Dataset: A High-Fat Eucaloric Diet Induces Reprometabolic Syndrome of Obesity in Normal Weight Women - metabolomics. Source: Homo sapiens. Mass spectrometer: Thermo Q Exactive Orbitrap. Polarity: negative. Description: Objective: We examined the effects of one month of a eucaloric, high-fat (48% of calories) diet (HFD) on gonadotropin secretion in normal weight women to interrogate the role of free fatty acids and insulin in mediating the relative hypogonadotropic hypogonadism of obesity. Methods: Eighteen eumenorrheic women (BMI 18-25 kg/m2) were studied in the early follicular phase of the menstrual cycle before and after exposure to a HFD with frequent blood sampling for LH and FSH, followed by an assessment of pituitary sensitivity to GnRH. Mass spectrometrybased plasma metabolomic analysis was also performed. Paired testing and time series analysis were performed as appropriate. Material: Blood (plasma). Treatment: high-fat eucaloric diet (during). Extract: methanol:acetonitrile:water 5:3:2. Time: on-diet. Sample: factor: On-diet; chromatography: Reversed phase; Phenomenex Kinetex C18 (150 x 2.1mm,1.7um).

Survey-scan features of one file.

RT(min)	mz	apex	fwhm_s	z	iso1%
0.08	194.988	1.0e4	7	-	-
0.09	115.002	1.7e4	7	-	-
0.09	117.931	9.7e3	2	-	-
0.12	172.965	1.3e4	10	-	-
0.18	131.035	1.4e4	4	-	-
0.18	115.002	1.1e4	4	-	-
0.18	172.993	9.7e3	7	-	-
0.22	262.927	1.0e4	20	-	-
0.22	203.057	9.8e3	6	-	-
0.23	277.996	1.0e4	15	-	-
0.25	118.926	1.6e5	12	-	-
0.25	116.923	4.4e4	17	-	-
0.25	116.924	3.4e4	16	-	-
0.25	115.002	1.6e4	4	-	-
0.25	131.035	1.6e4	4	-	-
0.25	138.018	1.3e4	11	-	-
0.25	132.953	1.1e4	2	-	-
0.25	165.030	1.1e4	12	-	-
0.25	173.081	1.0e4	14	-	-
0.25	208.960	9.7e3	4	-	-
0.25	185.056	9.7e3	14	-	-
0.25	155.009	9.7e3	8	-	-
0.26	172.964	1.3e4	15	-	-
0.26	196.910	1.0e4	13	-	-
0.27	78.965	1.1e4	22	-	-
0.29	311.902	1.3e4	17	-	-
0.29	115.002	1.3e4	4	-	-
0.30	80.000	1.4e4	19	-	-
0.32	124.998	1.1e4	8	-	-
0.33	200.952	1.0e4	19	-	-
0.33	152.915	1.0e4	17	-	-
0.34	188.939	1.1e4	20	-	-
0.34	172.997	9.8e3	10	-	-
0.34	112.026	9.6e3	18	-	-
0.35	158.056	9.9e3	8	-	-
0.36	115.002	1.5e4	5	-	-
0.36	132.019	1.3e4	8	-	-
0.36	127.977	1.2e4	11	-	-
0.36	198.052	1.1e4	6	-	-
0.36	218.950	1.0e4	6	-	-
0.36	86.006	1.0e4	17	-	-
0.38	265.897	9.9e3	6	-	-
0.38	142.013	1.1e4	6	-	-
0.42	307.908	1.2e4	21	-	-
0.43	118.926	1.5e5	9	-	-
0.43	116.923	3.3e4	4	-	-
0.43	94.983	1.2e4	19	-	-
0.43	194.988	1.0e4	16	-	-
0.43	97.028	1.0e4	3	-	-
0.43	138.018	9.5e3	11	-	-
0.44	131.035	1.2e4	9	-	-
0.44	116.971	9.5e3	15	-	-
0.46	216.853	1.2e5	1	-	-
0.47	369.983	3.0e5	2	-	-
0.47	465.971	2.4e5	1	-	-
0.47	161.960	2.1e5	2	-	-
0.47	230.982	1.9e5	2	-	-
0.47	522.008	1.7e5	2	2	80
0.47	317.991	1.6e5	2	-	-
0.47	87.001	1.5e5	2	-	-
0.47	445.969	1.4e5	4	-	-
0.47	420.010	1.4e5	3	-	-
0.47	697.510	1.3e5	1	-	-
0.47	345.985	1.3e5	1	-	-
0.47	871.516	1.2e5	1	-	-
0.47	313.996	1.1e5	1	-	-
0.47	243.990	1.1e5	1	-	-
0.47	215.023	1.1e5	2	-	-
0.47	329.992	8.1e4	1	-	-
0.47	216.979	7.7e4	1	-	-
0.48	640.094	3.5e5	4	1	59
0.48	188.947	1.2e5	1	-	-
0.48	686.527	1.7e5	1	2	114
0.48	286.001	7.3e4	1	-	-
0.48	292.001	6.7e4	3	-	-
0.49	510.523	2.0e5	2	-	-
0.49	257.008	1.3e5	3	-	-
0.49	511.522	1.3e5	1	-	-
0.49	681.035	1.2e5	3	-	-
0.49	86.751	1.1e5	4	-	-
0.49	226.987	8.5e4	2	-	-
0.49	193.023	8.3e4	1	-	-
0.49	206.958	6.6e4	2	-	-
0.49	231.979	6.4e4	1	-	-
0.49	339.014	3.3e5	2	-	-
0.49	677.540	1.9e5	2	-	-
0.49	678.540	1.6e5	2	-	-
0.49	217.003	1.6e5	2	-	-
0.50	290.005	1.9e5	3	-	-
0.50	228.990	1.5e5	2	-	-
0.50	75.228	7.6e4	2	-	-
0.50	171.000	3.2e5	2	-	-
0.50	101.047	3.0e5	3	-	-
0.50	172.008	2.6e5	2	-	-
0.50	130.032	2.4e5	3	-	-
0.50	356.993	2.4e5	4	-	-
0.50	271.025	2.3e5	2	-	-
0.50	211.987	2.2e5	2	-	-
0.50	97.958	2.1e5	2	-	-
0.50	212.959	2.0e5	3	-	-
